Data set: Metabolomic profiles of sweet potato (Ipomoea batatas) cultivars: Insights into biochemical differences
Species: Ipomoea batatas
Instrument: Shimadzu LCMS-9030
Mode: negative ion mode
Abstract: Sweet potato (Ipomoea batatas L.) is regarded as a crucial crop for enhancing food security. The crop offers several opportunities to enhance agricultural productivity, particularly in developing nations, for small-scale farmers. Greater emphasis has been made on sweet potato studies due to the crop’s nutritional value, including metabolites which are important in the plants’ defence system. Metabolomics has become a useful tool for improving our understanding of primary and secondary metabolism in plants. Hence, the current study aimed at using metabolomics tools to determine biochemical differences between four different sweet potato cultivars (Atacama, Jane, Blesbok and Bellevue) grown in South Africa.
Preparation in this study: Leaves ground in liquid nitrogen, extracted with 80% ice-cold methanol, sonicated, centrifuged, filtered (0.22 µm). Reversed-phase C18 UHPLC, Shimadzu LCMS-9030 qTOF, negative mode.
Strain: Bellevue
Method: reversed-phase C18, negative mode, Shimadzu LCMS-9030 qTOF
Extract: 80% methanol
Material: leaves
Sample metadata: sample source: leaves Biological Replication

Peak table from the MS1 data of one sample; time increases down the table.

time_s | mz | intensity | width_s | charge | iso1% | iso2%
207 | 497.1110 | 1.1e3 | 5 | - | - | -
207 | 579.1421 | 1.2e3 | 3 | - | - | -
207 | 423.0935 | 1.2e3 | 8 | - | - | -
207 | 325.0484 | 2.1e3 | 3 | - | - | -
207 | 297.0619 | 2.0e3 | 4 | - | - | -
207 | 499.1464 | 1.6e3 | 3 | 1 | 40 | -
207 | 946.2023 | 1.3e3 | 5 | 1 | 58 | -
207 | 467.1292 | 1.1e3 | 3 | - | - | -
207 | 651.1585 | 3.3e3 | 4 | 1 | 34 | -
207 | 207.0510 | 2.5e3 | 4 | - | - | -
207 | 315.1090 | 1.2e3 | 5 | - | - | -
208 | 449.1096 | 2.6e3 | 4 | 1 | 29 | -
208 | 335.0777 | 2.0e3 | 5 | 1 | 31 | -
208 | 488.1072 | 1.5e3 | 7 | 2 | 54 | -
208 | 481.1365 | 1.2e3 | 3 | - | - | -
208 | 595.1337 | 1.1e3 | 4 | - | - | -
208 | 467.0159 | 2.8e3 | 4 | - | - | -
208 | 501.1191 | 2.6e3 | 6 | - | - | -
208 | 544.0493 | 1.5e3 | 4 | - | - | -
208 | 681.1682 | 1.3e3 | 3 | - | - | -
208 | 977.2223 | 3.1e3 | 8 | 1 | 55 | -
208 | 949.2279 | 1.5e3 | 6 | - | - | -
208 | 481.1049 | 2.5e3 | 4 | - | - | -
208 | 305.1746 | 1.6e3 | 7 | - | - | -
208 | 913.2057 | 1.0e3 | 7 | 1 | 64 | -
208 | 466.0206 | 3.8e3 | 4 | - | - | -
208 | 815.1698 | 2.0e3 | 4 | 1 | 50 | 51
209 | 803.1734 | 3.5e3 | 6 | - | - | -
209 | 353.2021 | 3.0e3 | 3 | - | - | -
209 | 365.0747 | 1.9e3 | 5 | - | - | -
209 | 445.1080 | 1.8e3 | 3 | 2 | 45 | -
209 | 371.0919 | 1.5e3 | 4 | - | - | -
209 | 469.1362 | 1.4e3 | 6 | - | - | -
209 | 549.1251 | 9.4e2 | 3 | - | - | -
209 | 738.1775 | 1.5e3 | 11 | - | - | -
209 | 923.2471 | 3.4e3 | 4 | 1 | 55 | 20
209 | 555.1268 | 2.2e3 | 4 | - | - | -
209 | 663.1539 | 1.0e3 | 4 | - | - | -
210 | 327.0517 | 2.2e3 | 3 | - | - | -
210 | 723.1763 | 1.2e3 | 6 | - | - | -
210 | 719.1783 | 9.6e2 | 6 | - | - | -
210 | 626.1459 | 3.2e3 | 6 | - | - | -
210 | 737.1753 | 2.7e3 | 9 | - | - | -
210 | 717.1718 | 2.9e3 | 4 | - | - | -
210 | 681.1488 | 2.4e3 | 3 | - | - | -
210 | 771.1992 | 1.9e3 | 6 | 1 | 55 | -
211 | 931.2199 | 2.6e3 | 6 | 1 | 55 | -
211 | 353.6503 | 1.1e3 | 3 | - | - | -
211 | 971.2473 | 9.5e2 | 4 | - | - | -
211 | 466.6137 | 1.3e3 | 5 | - | - | -
211 | 475.1183 | 3.2e3 | 5 | 2 | 55 | -
211 | 731.1709 | 1.2e3 | 3 | - | - | -
211 | 303.0874 | 1.1e3 | 5 | - | - | -
211 | 593.1099 | 1.0e3 | 7 | - | - | -
211 | 836.1851 | 2.4e3 | 8 | - | - | -
211 | 354.3659 | 9.4e2 | 5 | 2 | 42 | -
212 | 708.3256 | 1.3e3 | 2 | - | - | -
212 | 715.1694 | 1.1e3 | 5 | - | - | -
212 | 354.3022 | 1.1e3 | 6 | - | - | -
212 | 353.6982 | 1.0e3 | 2 | - | - | -
212 | 354.2549 | 9.8e2 | 3 | - | - | -
212 | 357.0823 | 9.4e2 | 5 | - | - | -
212 | 466.1128 | 2.8e3 | 5 | 1 | 34 | -
212 | 730.1701 | 2.6e3 | 4 | - | - | -
212 | 354.2085 | 1.6e3 | 6 | - | - | -
212 | 354.2316 | 1.2e3 | 6 | - | - | -
212 | 353.9534 | 1.2e3 | 2 | - | - | -
212 | 354.3443 | 1.0e3 | 5 | - | - | -
212 | 354.3261 | 1.0e3 | 6 | 3 | 57 | -
213 | 708.3582 | 1.3e3 | 2 | - | - | -
213 | 354.1867 | 1.3e3 | 3 | 2 | 57 | -
213 | 387.1297 | 9.7e2 | 6 | - | - | -
213 | 708.3398 | 2.0e3 | 2 | - | - | -
213 | 461.1668 | 1.6e3 | 4 | 1 | 25 | -
213 | 353.5125 | 1.1e3 | 2 | - | - | -
213 | 354.0542 | 1.0e3 | 3 | - | - | -
213 | 353.4844 | 1.4e3 | 5 | - | - | -
213 | 881.1993 | 1.0e3 | 5 | 1 | 66 | -
213 | 663.1421 | 1.0e3 | 3 | - | - | -
213 | 721.1622 | 9.7e2 | 4 | - | - | -
213 | 622.1258 | 9.6e2 | 7 | - | - | -
213 | 816.1727 | 9.6e2 | 7 | - | - | -
213 | 863.2269 | 1.3e3 | 3 | - | - | -
213 | 817.1804 | 1.2e3 | 5 | - | - | -
213 | 936.2412 | 1.0e3 | 4 | - | - | -
214 | 711.1586 | 3.1e3 | 5 | 1 | 42 | -
214 | 354.4842 | 1.1e3 | 3 | - | - | -
214 | 658.1624 | 2.6e3 | 6 | 2 | 57 | -
214 | 737.0720 | 1.4e3 | 4 | - | - | -
214 | 481.1173 | 1.2e3 | 1 | - | - | -
214 | 784.1522 | 3.4e3 | 5 | 1 | 42 | -
214 | 977.2552 | 1.1e3 | 2 | - | - | -
214 | 964.2445 | 9.6e2 | 8 | - | - | -
214 | 509.1311 | 3.1e3 | 5 | 1 | 32 | -
214 | 423.0738 | 3.8e3 | 5 | - | - | -
214 | 385.1518 | 1.0e3 | 5 | - | - | -
214 | 353.3650 | 1.0e3 | 5 | - | - | -
215 | 191.0189 | 3.9e3 | 3 | - | - | -
215 | 838.1969 | 2.4e3 | 5 | 1 | 77 | -
215 | 383.0449 | 1.8e3 | 5 | - | - | -
